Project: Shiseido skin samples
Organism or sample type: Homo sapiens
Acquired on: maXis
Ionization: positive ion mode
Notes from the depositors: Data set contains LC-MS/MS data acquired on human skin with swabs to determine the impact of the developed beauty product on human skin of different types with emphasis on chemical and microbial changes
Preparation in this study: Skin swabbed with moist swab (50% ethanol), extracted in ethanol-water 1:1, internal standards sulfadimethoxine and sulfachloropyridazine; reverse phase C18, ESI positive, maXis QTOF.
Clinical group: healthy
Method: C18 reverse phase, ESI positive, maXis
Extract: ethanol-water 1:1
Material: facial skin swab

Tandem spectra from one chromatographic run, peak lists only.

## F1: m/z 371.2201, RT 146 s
<pre>
89.059 47
107.071 3
131.068 4
133.085 100
134.090 6
177.112 67
178.116 5
195.123 3
221.137 15
239.148 7
265.167 5
283.173 16
327.199 13
353.223 3
</pre>

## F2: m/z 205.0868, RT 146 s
<pre>
93.070 1
100.993 1
126.042 1
141.043 1
152.061 1
161.063 9
163.026 1
174.073 1
183.021 1
183.076 15
184.086 1
189.043 2
196.128 1
205.090 100
</pre>

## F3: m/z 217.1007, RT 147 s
<pre>
193.064 8
197.108 11
199.025 5
199.995 9
217.102 100
</pre>

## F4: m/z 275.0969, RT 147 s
<pre>
131.072 10
159.090 58
166.068 13
170.042 14
184.075 39
185.077 19
194.060 10
202.083 100
203.088 11
231.112 22
232.121 14
240.068 12
258.073 40
275.100 74
</pre>

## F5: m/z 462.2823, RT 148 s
<pre>
101.060 6
133.084 10
145.086 8
177.109 5
189.111 6
207.121 4
251.144 2
295.174 2
339.201 3
371.224 4
393.210 13
445.263 100
446.269 22
447.265 2
</pre>

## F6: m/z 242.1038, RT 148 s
<pre>
154.061 9
163.028 6
171.035 8
175.023 9
176.069 19
189.045 10
189.076 6
193.944 7
198.080 22
207.051 6
219.048 14
220.095 100
221.094 7
222.094 7
</pre>

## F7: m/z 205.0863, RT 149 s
<pre>
100.989 2
105.032 1
139.050 1
145.015 1
148.057 2
151.032 1
155.019 1
161.063 20
163.026 3
183.076 23
185.999 1
188.966 1
189.041 4
205.090 100
</pre>

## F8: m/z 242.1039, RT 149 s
<pre>
118.999 6
145.050 13
154.057 10
161.063 5
176.070 24
181.032 5
189.041 10
189.077 6
194.110 4
198.083 15
205.038 4
211.093 10
219.053 5
220.096 100
</pre>

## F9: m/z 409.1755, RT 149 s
<pre>
117.062 23
186.108 22
206.099 20
236.124 20
242.110 60
279.096 34
281.979 20
287.839 25
304.022 22
345.134 19
345.915 27
389.273 22
407.037 20
407.192 100
</pre>

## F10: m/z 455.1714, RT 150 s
<pre>
159.089 8
207.043 9
233.067 11
234.127 8
251.074 17
251.148 11
363.124 9
365.158 12
409.174 100
410.188 18
449.253 8
453.194 10
453.238 8
453.481 13
</pre>

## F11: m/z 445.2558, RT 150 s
<pre>
89.059 34
101.060 13
133.085 100
145.085 45
177.110 79
189.110 52
195.121 30
207.118 15
221.137 23
233.140 22
239.149 27
295.173 19
357.213 15
401.238 26
</pre>

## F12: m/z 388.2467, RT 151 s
<pre>
133.082 13
148.068 6
157.139 5
203.140 6
283.179 6
299.160 7
327.200 7
332.863 5
352.873 12
371.233 100
372.236 13
373.236 6
376.063 7
385.671 9
</pre>

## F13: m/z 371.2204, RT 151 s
<pre>
117.058 33
120.080 11
133.084 50
157.077 17
163.072 15
225.168 17
283.176 14
295.016 17
321.087 13
338.218 19
352.187 14
355.190 59
356.213 15
371.225 100
</pre>

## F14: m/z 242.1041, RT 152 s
<pre>
123.113 16
130.044 12
145.052 12
152.061 21
161.061 14
167.064 100
174.069 10
177.040 10
189.080 29
191.068 10
198.084 12
219.049 22
220.093 16
233.067 15
</pre>

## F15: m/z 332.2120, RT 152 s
<pre>
149.061 7
157.087 8
171.149 9
173.128 100
175.128 10
199.143 24
200.153 10
201.121 72
201.148 8
249.113 8
286.136 10
294.136 7
303.923 9
306.060 11
</pre>

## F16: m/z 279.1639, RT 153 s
<pre>
86.098 62
130.051 63
155.030 66
166.085 73
182.070 64
205.076 73
211.113 50
220.999 55
221.022 76
237.070 47
250.076 53
251.082 100
264.083 84
274.063 51
</pre>

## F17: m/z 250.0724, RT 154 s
<pre>
97.032 41
107.050 100
137.027 32
148.043 35
158.998 45
160.024 30
163.030 33
184.053 86
193.062 49
201.007 25
219.018 97
237.030 83
237.127 25
240.031 27
</pre>

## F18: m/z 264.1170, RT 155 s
<pre>
154.057 8
167.064 11
175.030 7
176.065 8
189.040 9
189.077 10
198.081 8
201.039 6
219.055 17
220.098 45
233.066 9
242.108 100
245.121 7
251.080 6
</pre>

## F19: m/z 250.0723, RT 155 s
<pre>
106.047 19
107.052 28
109.057 23
147.003 29
184.058 26
189.049 34
191.107 27
193.057 100
201.008 38
204.937 24
219.015 51
229.083 22
231.017 20
245.038 23
</pre>

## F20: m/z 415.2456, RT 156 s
<pre>
89.060 42
90.062 3
133.085 100
134.089 6
175.096 2
177.111 66
178.114 7
221.138 14
239.148 6
265.165 7
283.176 8
309.190 3
327.199 10
371.225 12
</pre>

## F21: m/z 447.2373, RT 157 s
<pre>
86.096 41
185.047 15
203.068 18
245.185 85
271.915 16
288.151 34
298.137 98
299.139 41
300.144 15
316.150 100
317.153 41
382.073 15
429.233 33
430.247 17
</pre>

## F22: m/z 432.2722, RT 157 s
<pre>
89.057 3
90.974 3
133.087 20
177.113 7
183.109 3
239.146 3
310.189 3
327.222 3
371.230 7
389.357 3
415.254 100
416.256 13
417.276 3
432.276 45
</pre>

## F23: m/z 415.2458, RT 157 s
<pre>
84.062 13
89.057 12
133.087 68
134.089 22
145.085 13
177.108 41
241.035 13
309.185 12
327.200 27
388.945 12
389.968 14
396.888 13
399.229 31
415.251 100
</pre>

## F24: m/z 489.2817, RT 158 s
<pre>
89.059 48
133.086 100
134.088 23
145.087 29
175.098 21
177.109 36
189.111 43
195.127 31
239.146 35
283.175 24
285.180 14
325.759 16
383.235 16
445.266 15
</pre>

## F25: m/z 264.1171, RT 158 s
<pre>
118.996 14
139.049 15
152.060 30
161.063 29
162.068 15
167.063 39
174.070 42
189.076 100
198.079 17
211.090 21
220.097 31
237.060 25
242.107 61
251.074 23
</pre>

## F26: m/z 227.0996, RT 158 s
<pre>
90.977 72
133.099 82
166.118 78
173.049 65
184.973 57
191.140 77
193.047 100
209.948 77
210.085 80
211.167 50
</pre>

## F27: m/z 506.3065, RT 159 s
<pre>
133.082 10
157.084 3
177.110 3
179.052 3
215.130 5
221.067 3
283.171 3
296.171 3
387.368 3
442.470 3
471.269 3
489.291 100
490.300 24
491.295 5
</pre>

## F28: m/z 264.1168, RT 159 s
<pre>
101.055 8
152.065 10
154.059 10
161.061 8
161.094 9
167.063 48
174.072 20
187.031 6
189.077 25
193.053 8
233.063 7
233.914 8
234.071 7
264.121 100
</pre>

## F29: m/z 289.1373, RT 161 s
<pre>
137.043 17
138.055 28
157.079 16
193.058 31
202.108 12
215.088 13
220.113 13
237.097 13
241.058 13
243.110 20
245.140 13
275.031 16
287.135 69
289.138 100
</pre>

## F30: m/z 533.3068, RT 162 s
<pre>
89.059 26
101.059 12
133.084 100
145.084 22
171.104 13
177.110 68
189.112 31
195.119 36
215.126 12
239.143 15
283.171 27
445.263 12
459.286 16
489.288 16
</pre>

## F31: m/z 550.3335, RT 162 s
<pre>
89.058 5
133.085 25
145.081 3
177.111 10
195.128 3
239.148 5
249.114 3
251.145 3
445.262 4
481.262 24
482.261 4
533.315 100
534.318 21
535.320 3
</pre>

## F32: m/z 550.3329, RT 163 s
<pre>
133.084 15
145.099 4
177.114 7
191.057 3
221.136 9
288.089 4
295.180 4
339.210 4
371.227 6
383.225 3
481.260 6
533.316 100
534.317 33
535.324 14
</pre>

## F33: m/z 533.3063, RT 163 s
<pre>
133.084 22
145.086 10
177.111 14
189.112 8
195.120 5
221.138 10
239.146 6
283.174 8
295.172 9
357.230 5
490.288 5
515.308 5
517.276 8
533.314 100
</pre>

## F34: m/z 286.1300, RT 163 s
<pre>
108.045 43
145.052 21
156.011 100
157.016 15
158.008 18
167.063 28
174.075 16
189.042 21
189.078 21
196.080 19
211.086 41
233.066 12
233.101 18
264.115 16
</pre>

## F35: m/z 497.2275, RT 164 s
<pre>
261.090 30
271.050 33
280.057 29
353.176 34
361.157 34
368.148 39
378.149 31
442.502 36
447.133 37
453.215 30
471.931 34
489.259 44
490.831 51
495.239 100
</pre>

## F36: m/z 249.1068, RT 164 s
<pre>
124.083 35
133.005 37
159.082 65
161.059 42
167.071 53
171.082 86
182.069 41
192.109 37
199.061 50
204.077 100
223.089 43
227.030 38
227.934 37
238.044 67
</pre>

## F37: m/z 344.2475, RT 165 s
<pre>
181.053 42
185.165 99
189.039 17
202.079 16
213.161 100
227.177 26
252.081 19
263.080 21
311.151 34
319.136 36
320.144 24
323.147 28
337.687 23
344.251 23
</pre>

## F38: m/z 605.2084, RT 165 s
<pre>
133.071 5
251.035 6
251.111 6
258.081 7
321.118 5
352.911 5
419.227 6
423.070 5
497.609 5
515.148 6
521.786 6
602.328 100
602.627 5
603.326 17
</pre>

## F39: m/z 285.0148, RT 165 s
<pre>
94.063 3
108.042 21
137.005 4
156.010 100
157.008 5
158.009 6
161.061 4
167.063 6
227.053 4
265.142 4
266.076 4
267.268 5
267.776 5
276.033 4
</pre>

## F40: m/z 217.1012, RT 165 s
<pre>
89.063 4
155.068 5
157.071 2
159.081 5
165.923 5
173.077 17
189.092 4
196.082 4
199.095 11
217.105 100
</pre>

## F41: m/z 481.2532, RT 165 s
<pre>
156.006 6
157.083 6
294.127 7
309.151 8
310.914 7
324.000 9
332.867 9
342.820 7
375.153 7
410.872 8
443.100 7
464.882 9
467.231 7
481.260 100
</pre>

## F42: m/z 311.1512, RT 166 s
<pre>
181.049 30
190.045 14
193.064 15
197.087 13
226.112 13
239.046 13
273.044 13
276.906 15
288.138 31
288.912 14
292.950 13
294.923 17
301.151 18
309.155 100
</pre>

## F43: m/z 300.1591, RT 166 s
<pre>
146.092 65
147.019 60
159.079 60
172.087 69
193.078 79
204.096 77
223.085 71
223.117 83
254.077 88
277.166 66
283.173 100
292.071 64
293.108 64
295.173 64
</pre>

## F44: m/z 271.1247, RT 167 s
<pre>
161.063 23
174.070 8
183.077 29
189.043 24
205.089 9
207.055 14
218.095 18
227.103 37
233.067 37
234.949 16
249.116 100
251.080 34
252.082 9
263.106 12
</pre>

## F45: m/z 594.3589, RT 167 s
<pre>
101.062 6
133.087 26
134.090 7
177.110 12
195.122 6
239.144 6
327.143 5
491.237 6
525.289 70
526.292 34
547.264 12
577.342 100
578.348 31
579.338 7
</pre>

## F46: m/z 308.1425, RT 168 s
<pre>
133.087 27
161.067 33
167.036 29
189.076 31
212.092 31
218.095 32
225.121 33
233.102 37
252.095 39
255.110 34
261.066 41
263.076 28
277.103 28
286.131 100
</pre>

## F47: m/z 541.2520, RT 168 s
<pre>
150.961 15
180.016 15
181.042 17
197.082 23
217.057 21
274.943 17
367.963 18
410.853 17
414.484 17
433.953 15
480.133 15
498.486 16
519.902 16
539.265 100
</pre>

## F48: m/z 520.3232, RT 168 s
<pre>
89.059 14
131.070 4
133.086 17
175.091 5
177.110 21
195.121 4
221.138 6
371.226 4
498.496 5
498.999 3
503.302 100
504.307 22
505.311 8
507.514 5
</pre>

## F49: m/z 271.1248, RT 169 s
<pre>
103.040 11
136.118 12
157.084 24
183.158 8
189.038 12
193.042 8
196.093 12
233.044 8
233.066 9
235.171 10
243.010 11
249.114 19
251.083 20
271.127 100
</pre>

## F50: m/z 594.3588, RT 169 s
<pre>
203.153 20
233.082 20
239.161 19
328.396 22
525.280 36
536.762 21
536.814 23
544.935 21
561.547 31
569.995 28
577.341 100
577.413 34
578.134 21
578.345 28
</pre>

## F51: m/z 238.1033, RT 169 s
<pre>
89.060 12
120.078 49
131.005 11
133.084 15
166.083 20
170.098 18
192.101 100
207.055 28
209.067 26
219.053 35
219.079 15
225.069 14
235.077 12
238.106 22
</pre>

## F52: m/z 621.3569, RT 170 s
<pre>
89.060 17
101.058 22
133.084 100
145.084 33
177.111 63
189.113 25
195.120 32
215.125 12
221.138 17
233.138 24
239.150 27
283.176 25
327.198 11
471.279 13
</pre>

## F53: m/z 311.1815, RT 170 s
<pre>
87.046 25
89.059 84
90.063 18
101.059 68
107.071 42
133.083 100
145.085 38
177.111 99
189.110 23
236.146 19
239.149 59
263.037 17
283.176 22
295.172 28
</pre>

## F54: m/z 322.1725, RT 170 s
<pre>
89.059 100
133.083 83
177.109 29
190.053 16
202.107 18
231.147 16
245.101 17
285.132 15
296.171 18
300.158 20
305.152 50
306.156 24
317.157 91
320.131 17
</pre>

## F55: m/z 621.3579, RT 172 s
<pre>
133.087 9
177.097 5
195.132 6
215.138 5
239.147 4
283.177 9
377.053 6
457.142 7
463.165 5
547.340 5
577.352 7
578.362 6
619.224 15
621.367 100
</pre>

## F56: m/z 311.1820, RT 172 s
<pre>
89.058 36
123.118 29
133.087 100
139.087 29
145.085 41
157.086 27
175.090 27
177.114 38
181.047 81
182.062 29
236.143 29
249.112 32
287.927 27
289.918 28
</pre>

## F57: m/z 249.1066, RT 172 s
<pre>
128.059 29
143.089 22
158.068 26
159.079 100
167.999 28
170.072 37
187.072 79
189.057 37
199.081 36
203.070 64
204.078 50
217.079 26
231.099 43
240.130 37
</pre>

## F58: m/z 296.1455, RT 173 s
<pre>
107.065 46
111.082 57
125.119 60
145.049 82
154.096 76
191.105 60
193.074 81
200.041 74
202.111 95
237.127 61
250.943 47
272.040 88
287.025 46
294.145 100
</pre>

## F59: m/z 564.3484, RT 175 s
<pre>
103.090 55
107.049 66
256.078 72
298.142 55
304.902 79
352.171 87
352.677 99
413.138 55
418.906 57
429.264 65
437.094 59
500.181 77
516.292 59
547.329 100
</pre>

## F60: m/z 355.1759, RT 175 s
<pre>
128.067 44
134.089 27
157.082 45
191.058 34
199.992 26
237.058 100
302.140 26
320.140 28
331.150 24
344.203 27
346.096 27
352.668 26
353.177 77
353.675 45
</pre>

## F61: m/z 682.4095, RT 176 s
<pre>
133.085 36
145.087 9
151.100 5
177.109 25
217.028 6
233.135 6
239.145 11
325.040 5
325.961 6
328.206 5
433.113 5
665.391 100
666.400 15
667.428 7
</pre>

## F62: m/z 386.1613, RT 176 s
<pre>
114.085 14
161.027 14
189.036 14
233.065 22
237.059 13
277.092 20
312.126 15
316.851 16
331.959 17
350.127 14
351.942 15
359.024 15
363.165 100
363.668 45
</pre>

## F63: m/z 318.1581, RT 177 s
<pre>
89.056 54
90.066 61
129.056 61
147.016 60
157.081 55
163.058 51
181.040 55
193.065 49
199.088 48
237.064 74
260.115 49
303.026 68
315.662 48
316.156 100
</pre>

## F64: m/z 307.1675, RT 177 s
<pre>
89.058 97
133.086 100
144.077 19
152.044 16
177.111 17
193.049 14
221.136 23
221.865 17
260.128 13
265.169 15
283.175 26
284.949 13
302.814 14
305.157 42
</pre>

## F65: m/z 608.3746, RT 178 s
<pre>
133.085 10
177.113 11
288.858 9
320.129 7
326.023 6
383.149 6
415.404 7
416.667 6
435.427 7
563.184 6
591.366 25
592.363 14
606.538 7
608.384 100
</pre>

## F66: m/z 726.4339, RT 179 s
<pre>
89.060 16
109.063 9
133.086 98
134.089 19
177.111 52
189.115 12
353.043 10
451.174 9
562.504 8
664.108 9
709.423 100
709.519 9
710.429 40
711.426 13
</pre>

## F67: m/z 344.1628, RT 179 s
<pre>
95.086 5
114.054 5
137.055 6
141.090 3
163.074 7
181.046 5
189.074 3
211.094 3
227.034 5
242.101 3
254.137 100
255.137 18
258.071 4
342.161 3
</pre>

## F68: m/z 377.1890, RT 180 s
<pre>
120.083 7
133.084 6
147.045 6
209.074 7
244.074 6
247.140 12
261.128 7
263.151 7
341.196 6
366.694 7
367.205 7
374.690 9
375.186 16
377.193 100
</pre>

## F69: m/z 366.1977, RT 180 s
<pre>
89.059 100
90.062 29
103.093 31
120.081 32
133.086 64
168.085 34
171.101 34
223.036 29
235.155 38
239.146 30
268.121 30
318.746 31
321.117 31
337.166 44
</pre>

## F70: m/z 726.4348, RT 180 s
<pre>
177.107 95
178.112 61
179.008 94
290.138 79
372.161 52
402.237 51
467.821 71
484.172 56
516.130 91
539.012 100
567.546 68
704.216 67
710.421 79
711.306 54
</pre>

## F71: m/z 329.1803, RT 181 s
<pre>
89.059 100
133.084 79
160.111 11
166.091 28
177.111 46
193.060 11
199.090 11
210.120 13
217.119 13
239.162 13
242.098 14
270.878 11
283.169 25
329.181 14
</pre>

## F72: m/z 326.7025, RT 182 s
<pre>
89.059 59
133.084 100
144.074 37
146.103 29
157.080 22
166.090 22
173.052 21
177.109 54
198.042 18
249.086 19
257.035 19
282.891 21
283.172 20
288.084 19
</pre>

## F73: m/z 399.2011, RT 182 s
<pre>
89.060 57
133.085 54
173.075 14
181.097 12
225.119 12
361.195 14
374.688 14
388.213 36
388.716 28
391.186 14
393.210 17
396.704 100
397.208 28
397.698 22
</pre>

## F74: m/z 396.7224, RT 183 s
<pre>
89.058 49
101.059 32
107.068 29
133.086 53
177.110 46
217.105 28
352.674 26
361.186 45
374.191 100
374.689 36
388.214 81
388.715 45
389.222 38
393.205 32
</pre>

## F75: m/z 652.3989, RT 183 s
<pre>
140.066 17
219.102 14
241.135 15
298.144 17
331.157 15
404.184 15
410.395 21
436.831 16
459.330 17
563.116 16
623.225 15
635.402 31
640.546 14
652.405 100
</pre>

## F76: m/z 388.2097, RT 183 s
<pre>
89.058 100
120.082 25
129.055 27
133.085 83
171.130 35
217.100 30
253.147 32
261.130 40
283.168 43
291.155 26
293.015 27
355.951 28
361.189 38
377.752 29
</pre>

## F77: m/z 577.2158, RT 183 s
<pre>
82.070 12
323.143 10
332.861 9
341.123 10
371.223 11
396.833 11
429.286 11
473.461 10
478.478 13
490.942 9
505.256 11
547.528 11
556.518 11
577.222 100
</pre>

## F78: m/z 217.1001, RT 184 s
<pre>
157.088 10
173.088 8
180.951 6
181.947 8
201.109 6
217.104 100
</pre>

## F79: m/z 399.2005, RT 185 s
<pre>
167.068 18
177.109 31
193.082 21
218.085 19
248.083 17
263.106 22
281.082 20
291.099 27
315.081 31
330.109 66
351.121 20
353.096 18
371.146 23
383.151 100
</pre>

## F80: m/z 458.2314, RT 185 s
<pre>
129.099 32
179.107 31
191.087 32
201.087 31
233.062 31
239.145 34
296.827 32
391.834 36
397.243 32
416.037 41
424.203 36
447.248 57
455.240 39
455.734 100
</pre>

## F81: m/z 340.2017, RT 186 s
<pre>
89.059 59
124.080 6
133.085 100
155.100 20
177.110 39
181.029 6
195.118 11
205.124 6
221.138 26
239.144 6
283.175 12
312.933 6
320.092 7
320.897 6
</pre>

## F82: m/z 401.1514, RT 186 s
<pre>
89.057 39
133.085 100
145.084 59
165.071 29
177.114 40
187.139 24
221.133 26
235.885 28
251.109 38
263.104 35
267.154 25
327.205 35
383.149 30
399.244 25
</pre>

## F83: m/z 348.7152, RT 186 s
<pre>
89.061 100
102.064 26
133.085 56
151.105 25
166.088 46
188.104 21
199.128 23
211.067 31
251.079 22
254.112 23
261.910 28
265.167 33
276.847 23
340.707 61
</pre>

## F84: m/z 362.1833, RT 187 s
<pre>
146.122 27
181.012 28
181.048 29
191.057 26
195.110 24
197.090 24
197.160 24
202.905 27
227.055 54
245.068 72
246.069 24
263.077 100
295.127 23
303.032 29
</pre>

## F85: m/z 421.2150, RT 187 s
<pre>
145.064 14
167.071 30
193.083 13
307.129 12
313.671 11
318.944 13
339.163 11
347.129 13
363.173 11
382.924 12
387.178 12
401.181 12
418.718 38
421.220 100
</pre>

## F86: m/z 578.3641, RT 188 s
<pre>
103.073 52
133.083 44
149.101 35
177.107 37
232.102 32
235.171 32
260.084 41
399.492 43
464.881 38
552.093 39
561.353 100
562.347 37
574.455 41
574.818 37
</pre>

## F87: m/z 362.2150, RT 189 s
<pre>
89.059 88
102.069 10
131.068 6
133.085 100
146.093 6
155.097 7
177.111 62
195.122 7
221.139 15
239.144 6
265.163 7
283.172 8
309.185 5
327.200 9
</pre>

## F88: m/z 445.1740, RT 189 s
<pre>
132.101 3
199.021 2
268.095 2
295.075 2
334.141 3
384.208 2
384.882 3
400.177 6
401.165 3
411.236 2
425.394 3
435.263 2
436.461 2
443.234 100
</pre>

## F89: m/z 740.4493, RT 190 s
<pre>
133.086 15
135.100 5
181.047 5
462.494 5
487.200 5
488.680 6
514.106 7
572.484 5
576.030 6
596.453 6
723.438 23
724.446 7
725.446 7
740.460 100
</pre>

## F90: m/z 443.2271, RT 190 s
<pre>
133.089 31
191.102 29
202.111 41
251.127 34
277.099 25
291.162 29
331.116 25
381.350 45
416.269 34
423.856 36
433.249 27
437.223 42
440.724 100
441.239 42
</pre>

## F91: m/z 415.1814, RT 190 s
<pre>
99.044 19
194.049 20
207.054 37
233.095 19
252.080 19
257.128 21
324.034 31
366.129 24
381.187 36
392.187 100
392.683 37
392.760 21
413.202 25
415.182 20
</pre>
